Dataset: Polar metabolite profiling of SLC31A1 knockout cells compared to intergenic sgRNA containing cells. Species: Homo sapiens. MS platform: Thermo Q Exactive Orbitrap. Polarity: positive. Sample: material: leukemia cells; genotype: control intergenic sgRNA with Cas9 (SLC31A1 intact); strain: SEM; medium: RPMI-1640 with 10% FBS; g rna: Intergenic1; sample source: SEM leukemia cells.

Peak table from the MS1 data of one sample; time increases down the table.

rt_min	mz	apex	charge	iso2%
2.00	274.201	1.2e6	-	-
2.00	137.060	8.5e5	-	-
2.00	438.168	7.6e5	-	-
2.00	352.132	6.5e5	-	-
2.00	225.196	4.8e5	-	-
2.00	307.111	4.5e5	-	-
2.00	181.170	4.2e5	-	-
2.00	191.143	3.0e5	-	-
2.00	195.138	2.9e5	-	-
2.00	208.112	2.2e5	-	-
2.02	250.063	1.6e6	1	31
2.02	331.190	9.4e5	-	-
2.02	242.175	7.5e5	-	-
2.02	432.279	7.1e5	-	-
2.02	183.102	6.9e5	-	-
2.02	270.170	5.7e5	-	-
2.02	237.169	5.2e5	-	-
2.02	476.306	4.1e5	-	-
2.02	333.205	4.0e5	-	-
2.02	230.117	3.3e5	-	-
2.02	137.096	3.0e5	-	-
2.02	227.164	2.5e5	-	-
2.04	473.083	9.5e5	-	-
2.04	276.107	6.9e5	-	-
2.04	341.138	3.9e5	-	-
2.06	388.253	1.0e6	1	-
2.06	184.052	5.6e5	-	-
2.06	155.106	5.2e5	-	-
2.06	357.133	4.8e5	-	-
2.06	163.148	3.0e5	-	-
2.06	177.127	2.8e5	-	-
2.08	309.126	6.9e5	-	-
2.08	198.185	6.4e5	-	-
2.08	180.175	5.6e5	-	-
2.08	343.295	3.7e5	-	-
2.08	375.143	3.4e5	-	-
2.08	180.102	3.2e5	-	-
2.08	208.169	3.1e5	-	-
2.08	228.159	3.1e5	-	-
2.08	181.158	3.0e5	-	-
2.08	170.045	2.9e5	-	-
2.08	126.055	2.6e5	-	-
2.08	266.173	2.3e5	-	-
2.10	193.143	9.5e5	-	-
2.10	207.149	2.8e5	-	-
2.10	210.040	2.7e5	-	-
2.10	297.185	2.5e5	-	-
2.12	252.069	2.1e6	1	7
2.12	344.227	1.4e6	1	-
2.12	138.055	8.7e5	-	-
2.12	395.995	5.3e5	-	-
2.12	491.040	3.2e5	-	-
2.12	413.021	2.4e5	-	-
2.13	236.047	1.3e6	-	-
2.13	135.102	1.2e6	-	-
2.13	327.201	4.4e5	-	-
2.13	238.044	3.9e5	-	-
2.13	213.076	2.8e5	-	-
2.15	226.071	1.0e6	-	-
2.15	251.175	8.7e5	-	-
2.15	165.031	6.8e5	-	-
2.15	233.124	3.3e5	-	-
2.15	269.113	2.9e5	-	-
2.17	300.201	1.4e6	-	-
2.17	186.112	7.6e5	-	-
2.17	352.115	4.5e5	-	-
2.17	297.107	4.1e5	-	-
2.17	151.075	4.0e5	-	-
2.17	168.102	4.0e5	-	-
2.17	190.119	3.7e5	-	-
2.17	198.040	3.0e5	-	-
2.17	310.248	2.6e5	-	-
2.19	212.164	1.6e6	-	-
2.19	283.175	1.6e6	-	-
2.19	299.076	8.2e5	-	-
2.19	230.175	4.5e5	-	-
2.19	241.034	4.4e5	-	-
2.19	330.123	3.4e5	-	-
2.19	237.160	2.9e5	-	-
2.19	208.133	2.7e5	-	-
2.19	199.083	2.6e5	-	-
2.21	183.076	1.0e6	-	-
2.21	212.055	7.2e5	-	-
2.21	516.008	6.7e5	-	-
2.21	263.102	4.2e5	-	-
2.21	171.065	4.2e5	-	-
2.21	518.004	2.9e5	-	-
2.21	156.081	2.5e5	-	-
2.21	221.044	2.4e5	-	-
2.23	151.087	1.5e6	-	-
2.23	98.071	1.3e6	-	-
2.23	427.095	1.3e6	1	-
2.23	103.086	1.0e6	-	-
2.23	243.099	5.0e5	-	-
2.23	240.142	4.9e5	-	-
2.23	193.133	4.8e5	-	-
2.23	389.188	4.0e5	-	-
2.23	169.072	3.1e5	-	-
2.23	485.083	3.0e5	-	-
2.23	473.221	2.8e5	-	-
2.23	253.104	2.4e5	-	-
2.23	198.112	2.3e5	-	-
2.25	155.081	2.2e6	-	-
2.25	227.102	2.0e6	-	-
2.25	256.175	1.5e6	-	-
2.25	174.149	1.2e6	-	-
2.25	336.064	9.2e5	-	-
2.25	313.967	7.7e5	-	-
2.25	451.062	5.5e5	-	-
2.25	267.170	5.2e5	-	-
2.25	262.151	4.1e5	-	-
2.25	305.156	3.9e5	-	-
2.25	216.159	3.7e5	-	-
2.25	196.097	3.7e5	-	-
2.25	325.136	3.7e5	-	-
2.25	216.123	3.5e5	-	-
2.25	284.132	3.5e5	-	-
2.25	430.215	3.2e5	-	-
2.25	387.173	3.1e5	-	-
2.25	139.123	3.0e5	-	-
2.25	145.072	2.8e5	-	-
2.25	230.139	2.7e5	-	-
2.25	156.138	2.7e5	-	-
2.25	274.151	2.5e5	-	-
2.25	369.162	2.5e5	-	-
2.25	162.076	2.4e5	-	-
2.25	228.050	2.3e5	-	-
2.27	198.149	1.2e6	-	-
2.27	365.008	7.6e5	-	-
2.27	142.123	6.1e5	-	-
2.27	256.081	5.7e5	-	-
2.27	135.092	5.6e5	-	-
2.27	367.005	5.3e5	-	-
2.27	160.133	5.1e5	-	-
2.27	357.162	4.6e5	-	-
2.27	122.071	4.1e5	-	-
2.27	164.082	4.1e5	-	-
2.27	183.149	4.0e5	-	-
2.27	125.082	3.9e5	-	-
2.27	355.146	3.2e5	-	-
2.27	126.103	3.2e5	-	-
2.27	125.096	2.6e5	-	-
2.27	346.183	2.6e5	-	-
2.27	206.066	2.5e5	-	-
2.27	136.076	2.3e5	-	-
2.27	443.197	2.2e5	-	-
2.29	137.082	1.6e6	-	-
2.29	112.087	1.5e6	-	-
2.29	470.068	1.4e6	-	-
2.29	140.082	1.3e6	-	-
2.29	73.076	1.1e6	-	-
2.29	151.098	8.6e5	-	-
2.29	179.093	8.0e5	-	-
2.29	154.097	6.5e5	-	-
2.29	194.104	6.3e5	-	-
2.29	123.066	6.2e5	-	-
2.29	126.066	6.2e5	-	-
2.29	170.092	6.1e5	-	-
2.29	155.093	5.9e5	-	-
2.29	136.087	5.9e5	-	-
2.29	208.119	5.8e5	-	-
2.29	193.108	5.6e5	-	-
2.29	102.066	5.6e5	-	-
2.29	175.098	5.2e5	-	-
2.29	169.108	5.2e5	-	-
2.29	156.077	5.2e5	-	-
2.29	163.098	4.8e5	-	-
2.29	195.088	4.5e5	-	-
2.29	167.092	4.5e5	-	-
2.29	191.092	4.5e5	-	-
2.29	110.071	4.4e5	-	-
2.29	207.124	4.3e5	-	-
2.29	181.108	4.0e5	-	-
2.29	97.076	4.0e5	-	-
2.29	177.112	4.0e5	-	-
2.29	209.103	4.0e5	-	-
2.29	173.082	3.9e5	-	-
2.29	139.098	3.8e5	-	-
2.29	183.088	3.6e5	-	-
2.29	232.119	3.5e5	-	-
2.29	176.093	3.5e5	-	-
2.29	165.113	3.4e5	-	-
2.29	178.109	3.3e5	-	-
2.29	131.081	3.3e5	-	-
2.29	117.066	3.3e5	-	-
2.29	164.093	3.3e5	-	-
2.29	197.103	3.3e5	-	-
2.29	141.077	3.2e5	-	-
2.29	236.114	3.0e5	-	-
2.29	142.061	3.0e5	-	-
2.29	114.066	3.0e5	-	-
2.29	145.097	2.8e5	-	-
2.29	197.128	2.5e5	-	-
2.29	166.086	2.5e5	-	-
2.29	220.060	2.4e5	-	-
2.31	213.098	1.4e6	-	-
2.31	221.092	1.1e6	1	-
2.31	125.107	2.8e5	-	-
2.31	134.071	2.6e5	-	-
2.31	124.051	2.3e5	-	-
2.33	204.087	4.8e5	-	-
2.33	153.077	3.4e5	-	-
2.33	113.071	2.9e5	-	-
2.35	165.077	5.0e5	-	-
2.35	138.066	5.0e5	-	-
2.35	220.119	3.7e5	-	-
2.35	149.082	3.6e5	-	-
2.35	128.082	3.0e5	-	-
2.35	205.108	2.8e5	-	-
2.35	168.113	2.6e5	-	-
2.37	202.053	1.1e6	-	-
2.37	133.086	4.8e5	-	-
2.37	206.104	3.6e5	-	-
2.37	161.082	3.5e5	-	-
2.39	154.050	2.1e6	1	-
2.39	195.040	2.7e5	-	-
2.39	240.050	2.2e5	-	-
2.40	241.071	3.3e5	-	-
2.42	152.082	4.9e5	-	-
2.42	190.097	4.5e5	-	-
2.42	167.023	2.9e5	-	-
2.42	308.069	2.4e5	-	-
2.44	214.091	9.6e5	-	-
2.44	150.055	8.4e5	-	-
2.44	169.133	7.1e5	-	-
2.44	136.039	6.8e5	-	-
2.44	194.085	5.2e5	-	-
2.44	301.118	5.1e5	-	-
2.44	124.076	4.8e5	-	-
2.44	226.107	2.3e5	-	-
2.46	136.063	1.6e6	1	-
2.46	199.071	1.1e6	-	-
2.46	120.068	7.7e5	-	-
2.46	245.138	2.4e5	-	-
2.46	119.060	2.2e5	-	-
2.48	198.053	7.3e5	-	-
2.48	168.079	7.0e5	-	-
2.48	239.066	2.8e5	-	-
2.48	126.091	2.6e5	-	-
2.48	193.097	2.5e5	-	-
2.48	197.081	2.3e5	-	-
2.50	222.052	9.8e5	-	-
2.50	86.060	7.1e5	-	-
2.50	148.060	5.7e5	-	-
2.50	271.055	4.1e5	-	-
2.50	255.134	3.9e5	-	-
2.50	201.076	3.3e5	-	-
2.50	149.045	2.4e5	-	-
2.50	166.071	2.4e5	-	-
2.52	182.081	1.8e6	1	-
2.52	138.091	6.7e5	-	-
2.54	287.139	3.0e5	-	-
2.56	148.087	8.1e5	-	-
2.56	127.039	8.0e5	-	-
2.58	234.077	1.4e6	1	-
2.58	157.072	2.7e5	-	-
2.58	241.104	2.2e5	-	-
2.60	241.082	9.3e5	-	-
2.60	127.050	7.1e5	-	-
2.60	183.113	5.0e5	-	-
2.60	142.086	3.5e5	-	-
2.62	151.087	2.0e6	-	-
2.62	107.060	6.3e5	-	-
2.62	227.055	2.4e5	-	-
2.62	229.071	2.2e5	-	-
2.64	251.102	2.3e6	1	-
2.64	208.016	1.0e6	1	37
2.64	207.076	8.2e5	-	-
2.64	245.065	4.0e5	-	-
2.65	110.060	9.8e5	-	-
2.65	168.123	7.8e5	-	-
2.65	194.081	4.9e5	-	-
2.67	130.086	5.4e5	-	-
2.67	89.060	5.0e5	-	-
2.67	154.086	4.9e5	-	-
2.67	279.097	4.1e5	-	-
2.67	233.092	3.6e5	-	-
2.67	397.155	2.5e5	-	-
2.69	182.045	1.4e6	1	-
2.69	294.054	7.9e5	-	-
2.69	170.045	6.1e5	-	-
2.69	229.154	2.4e5	-	-
2.69	185.044	2.3e5	-	-
2.69	188.055	2.2e5	-	-
2.71	214.071	1.8e6	1	-
2.71	437.046	4.9e5	-	-
2.71	206.139	2.7e5	-	-
2.71	85.076	2.2e5	-	-
2.73	153.066	1.9e6	-	-
2.73	185.128	4.1e5	-	-
2.73	222.076	3.5e5	-	-
2.73	163.050	2.9e5	-	-
2.75	169.050	9.3e5	-	-
2.75	185.056	2.4e5	-	-
2.75	271.081	2.3e5	-	-
2.77	242.066	8.1e5	-	-
2.77	298.097	7.6e5	-	-
2.77	218.066	5.8e5	-	-
2.77	131.081	5.2e5	-	-
2.77	568.991	3.5e5	-	-
2.77	187.053	3.1e5	-	-
2.77	187.068	2.4e5	-	-
2.79	171.076	2.3e6	1	-
2.79	109.076	2.3e6	-	-
2.79	366.075	1.4e6	1	-
2.79	240.048	4.5e5	-	-
2.79	249.087	3.4e5	-	-
2.79	304.102	2.9e5	-	-
2.81	223.108	3.5e5	-	-
2.83	96.044	2.0e6	-	-
2.83	259.055	3.6e5	-	-
2.83	243.134	2.5e5	-	-
2.85	157.049	1.9e6	-	-
2.85	124.063	1.1e6	-	-
2.85	133.076	8.9e5	-	-
2.85	218.048	4.5e5	-	-
2.85	235.071	3.9e5	-	-
2.85	313.136	3.4e5	-	-
2.85	235.119	3.3e5	-	-
2.85	187.126	3.2e5	-	-
2.85	161.071	2.7e5	-	-
2.85	213.123	2.5e5	-	-
2.85	317.141	2.2e5	-	-
2.87	431.036	1.9e6	1	-
2.87	232.081	9.8e5	-	-
2.87	139.039	8.6e5	-	-
2.87	244.081	8.4e5	-	-
2.87	154.097	7.1e5	-	-
2.87	193.061	4.6e5	-	-
2.87	303.133	3.3e5	-	-
2.87	181.078	3.2e5	-	-
2.87	345.162	2.7e5	-	-
2.87	211.060	2.5e5	-	-
2.89	155.073	1.6e6	-	-
2.89	324.084	7.6e5	-	-
2.89	125.034	5.9e5	-	-
2.89	229.082	5.2e5	-	-
2.89	120.044	3.4e5	-	-
2.89	111.044	2.6e5	-	-
2.89	217.107	2.4e5	-	-
2.89	191.093	2.2e5	-	-
2.90	140.071	2.3e6	1	-
2.90	268.960	6.5e5	-	-
2.90	194.117	5.5e5	-	-
2.90	211.071	4.8e5	-	-
2.90	143.045	4.3e5	-	-
2.90	155.062	4.3e5	-	-
2.90	175.050	3.8e5	-	-
2.90	250.051	3.2e5	-	-
2.90	122.060	2.7e5	-	-
2.90	155.102	2.4e5	-	-
2.92	210.076	1.2e6	-	-
2.92	208.154	6.1e5	-	-
2.92	100.076	5.5e5	-	-
2.92	158.117	4.8e5	-	-
2.92	273.108	4.6e5	-	-
2.92	295.092	3.1e5	-	-
2.92	244.042	2.9e5	-	-
2.92	371.092	2.4e5	-	-
2.94	177.066	1.6e6	-	-
2.94	155.092	1.1e6	-	-
2.94	196.108	6.3e5	-	-
2.94	98.071	5.8e5	-	-
2.94	234.037	5.3e5	-	-
2.94	138.068	4.7e5	-	-
2.94	202.180	4.7e5	-	-
2.94	297.161	4.5e5	-	-
2.94	243.050	4.3e5	-	-
2.94	282.097	3.9e5	-	-
2.94	250.071	2.6e5	-	-
2.94	269.076	2.5e5	-	-
2.96	349.110	1.7e6	-	-
2.96	108.068	1.5e6	-	-
2.96	227.066	1.1e6	-	-
2.96	134.081	9.9e5	-	-
2.96	163.067	7.0e5	-	-
2.96	224.092	6.7e5	-	-
2.96	84.044	6.3e5	-	-
2.96	161.044	3.9e5	-	-
2.96	259.081	3.7e5	-	-
2.96	163.086	3.3e5	-	-
2.96	338.080	3.2e5	-	-
2.96	243.037	3.1e5	-	-
2.96	236.055	2.5e5	-	-
2.96	284.934	2.3e5	-	-
2.96	180.077	2.2e5	-	-
2.96	234.206	2.2e5	-	-
2.98	233.059	2.2e6	-	-
2.98	240.086	1.2e6	-	-
2.98	230.102	1.0e6	-	-
2.98	110.060	8.5e5	-	-
2.98	165.066	8.5e5	-	-
2.98	172.116	7.4e5	-	-
2.98	135.055	5.8e5	-	-
2.98	168.077	5.6e5	-	-
2.98	178.071	5.0e5	-	-
2.98	172.060	5.0e5	-	-
2.98	178.050	4.7e5	-	-
2.98	204.050	4.4e5	-	-
2.98	399.170	3.3e5	-	-
